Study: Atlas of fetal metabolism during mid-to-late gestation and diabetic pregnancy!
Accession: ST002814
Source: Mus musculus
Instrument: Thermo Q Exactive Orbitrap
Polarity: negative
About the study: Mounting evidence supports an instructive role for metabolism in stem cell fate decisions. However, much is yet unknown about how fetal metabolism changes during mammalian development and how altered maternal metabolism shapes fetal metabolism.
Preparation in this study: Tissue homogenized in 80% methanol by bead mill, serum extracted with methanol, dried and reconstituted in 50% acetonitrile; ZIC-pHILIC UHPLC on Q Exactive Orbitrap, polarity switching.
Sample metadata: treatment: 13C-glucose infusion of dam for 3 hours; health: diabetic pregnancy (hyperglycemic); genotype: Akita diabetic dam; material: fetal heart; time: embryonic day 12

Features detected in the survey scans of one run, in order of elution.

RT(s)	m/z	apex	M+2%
1106	182.9361	8.2e4	-
1106	983.6689	7.9e4	-
1106	253.9263	7.4e4	-
1106	860.0434	6.8e4	-
1106	873.3758	6.0e4	-
1106	164.9768	5.9e4	-
1106	643.7940	5.3e4	-
1106	293.9189	4.9e4	-
1106	204.9695	4.8e4	-
1106	99.0412	4.0e4	-
1106	683.7709	3.8e4	-
1106	780.7587	3.6e4	-
1106	250.9388	3.3e4	-
1106	163.9928	3.2e4	-
1106	732.7587	2.5e4	-
1106	389.8763	2.1e4	-
1106	822.7513	2.0e4	-
1106	228.2040	1.7e4	-
1106	109.9845	1.4e4	-
1110	100.9805	1.0e5	-
1110	182.9553	7.4e4	-
1110	143.0311	6.3e4	-
1110	165.9720	6.1e4	-
1110	100.9980	4.8e4	-
1110	131.9664	3.5e4	-
1110	359.8909	3.2e4	-
1110	140.9710	2.6e4	-
1110	165.0132	2.2e4	-
1110	158.0809	2.1e4	-
1110	932.6914	1.8e4	-
1113	620.7814	1.1e5	-
1113	673.7633	1.0e5	-
1113	587.7952	8.0e4	-
1113	662.7724	7.4e4	-
1113	640.7764	7.0e4	-
1113	726.7458	6.9e4	-
1113	567.7995	6.9e4	-
1113	693.7589	6.7e4	-
1113	746.7467	5.9e4	-
1113	779.7280	5.5e4	-
1113	821.7162	2.5e4	-
1116	840.6969	1.3e5	-
1116	734.7323	1.1e5	-
1116	946.6610	7.8e4	-
1120	628.7685	1.7e5	-
1120	522.8044	1.5e5	-
1120	288.8949	1.4e5	-
1120	100.9722	1.0e5	-
1120	562.7968	9.3e4	-
1120	500.8231	6.5e4	-
1120	212.9569	4.4e4	-
1120	328.8871	3.4e4	-
1120	312.8743	3.3e4	-
1120	372.8768	3.2e4	-
1120	418.8382	3.0e4	-
1123	538.7784	1.3e5	-
1123	472.8069	1.3e5	-
1123	424.8278	1.2e5	-
1123	146.9849	7.2e4	-
1123	516.7967	6.9e4	-
1123	410.8329	4.7e4	-
1123	293.8979	3.5e4	-
1123	253.9053	2.3e4	-
1127	554.7521	9.1e4	-
1127	570.7262	8.7e4	-
1127	532.7705	7.9e4	-
1127	488.7808	7.9e4	-
1127	187.9332	7.4e4	-
1127	328.8483	6.2e4	-
1127	450.7865	4.8e4	-
1127	388.8509	4.0e4	-
1127	368.8407	3.6e4	-
1127	610.7175	3.0e4	-
1127	182.9970	2.9e4	-
1127	572.7245	2.7e4	-
1127	632.7263	2.0e4	-
1131	382.8170	1.9e5	-
1131	464.7622	1.9e5	-
1131	548.7448	9.2e4	-
1131	178.9328	7.9e4	-
1131	426.8069	6.0e4	-
1131	504.7547	5.6e4	-
1131	116.9616	4.8e4	-
1131	125.0029	4.4e4	-
1131	384.8148	4.1e4	-
1131	692.6642	3.9e4	-
1131	138.9578	3.9e4	-
1131	72.9606	3.4e4	-
1131	138.9345	3.4e4	-
1131	708.6375	3.2e4	-
1131	670.6824	3.2e4	-
1131	360.8350	2.9e4	-
1131	306.8667	2.8e4	-
1131	266.9131	2.5e4	-
1131	344.8611	2.4e4	-
1131	406.8226	2.3e4	-
1131	588.6984	2.2e4	-
1134	304.8688	2.0e5	-
1134	116.9531	1.1e5	-
1134	586.7000	6.8e4	-
1134	244.9309	6.6e4	-
1134	158.9488	5.4e4	-
1134	116.9422	5.2e4	-
1134	72.9746	4.9e4	-
1134	160.9695	4.7e4	-
1134	116.9519	3.4e4	-
1134	648.6999	3.1e4	-
1134	686.6558	2.9e4	-
1134	184.9875	2.8e4	-
1134	526.7622	2.8e4	-
1134	626.7181	2.6e4	-
1134	163.9355	2.5e4	-
1134	824.5668	2.1e4	-
1134	848.5489	1.5e4	-
1137	282.8869	2.0e5	-
1137	116.9437	1.8e5	-
1137	398.7908	1.6e5	-
1137	480.7362	1.6e5	-
1137	222.9229	1.3e5	-
1137	97.9824	1.0e5	-
1137	161.9561	9.2e4	-
1137	404.8247	9.1e4	-
1137	442.7810	8.4e4	-
1137	564.7186	8.3e4	-
1137	159.0051	6.5e4	-
1137	106.9924	5.8e4	-
1137	72.9615	5.7e4	-
1137	160.9249	5.7e4	-
1137	382.8428	5.6e4	-
1137	664.6744	4.9e4	-
1137	602.6741	4.9e4	-
1137	520.7291	4.7e4	-
1137	400.7889	4.5e4	-
1137	116.9638	4.1e4	-
1137	504.7804	4.0e4	-
1137	72.9758	3.9e4	-
1137	119.0002	3.3e4	-
1137	85.0104	3.3e4	-
1137	284.8849	3.1e4	-
1137	642.6923	3.1e4	-
1137	566.7165	2.9e4	-
1137	198.8724	2.9e4	-
1137	724.6117	2.7e4	-
1137	536.7022	2.6e4	-
1137	222.0198	2.6e4	-
1137	138.9356	2.5e4	-
1137	130.9737	2.4e4	-
1137	604.6718	2.4e4	-
1137	846.5492	2.2e4	-
1137	154.8927	2.2e4	-
1137	666.6724	2.1e4	-
1137	862.5225	2.1e4	-
1137	198.9135	2.0e4	-
1137	182.9029	1.9e4	-
1137	134.9241	1.9e4	-
1137	642.6654	1.7e4	-
1141	254.8710	2.0e5	-
1141	420.7989	1.5e5	-
1141	141.9722	1.1e5	-
1141	338.8142	1.1e5	-
1141	458.7551	1.1e5	-
1141	115.9741	9.9e4	-
1141	218.9129	9.3e4	-
1141	238.8968	8.6e4	-
1141	177.9302	8.1e4	-
1141	360.7965	8.0e4	-
1141	300.8587	7.6e4	-
1141	294.8249	6.4e4	-
1141	520.7542	6.2e4	-
1141	285.8533	6.1e4	-
1141	482.7342	5.9e4	-
1141	134.9687	5.8e4	-
1141	422.7967	5.4e4	-
1141	466.7601	5.0e4	-
1141	100.9632	4.6e4	-
1141	194.9480	4.5e4	-
1141	203.9072	4.3e4	-
1141	542.7364	4.3e4	-
1141	240.8566	3.7e4	-
1141	269.8795	3.7e4	-
1141	159.9641	3.6e4	-
1141	98.9472	3.3e4	-
1141	97.9635	3.2e4	-
1141	301.8272	3.0e4	-
1141	174.9229	3.0e4	-
1141	360.8611	2.9e4	-
1141	444.7789	2.7e4	-
1141	114.9788	2.6e4	-
1141	196.9247	2.4e4	-
1141	115.0152	2.4e4	-
1141	138.9235	2.3e4	-
1141	179.9095	2.3e4	-
1141	202.9003	2.2e4	-
1141	124.9644	2.1e4	-
1141	553.7269	2.0e4	-
1141	180.9509	2.0e4	-
1141	224.9212	1.9e4	-
1141	121.9655	1.8e4	-
1141	864.5203	1.8e4	-
1141	138.9901	1.7e4	-
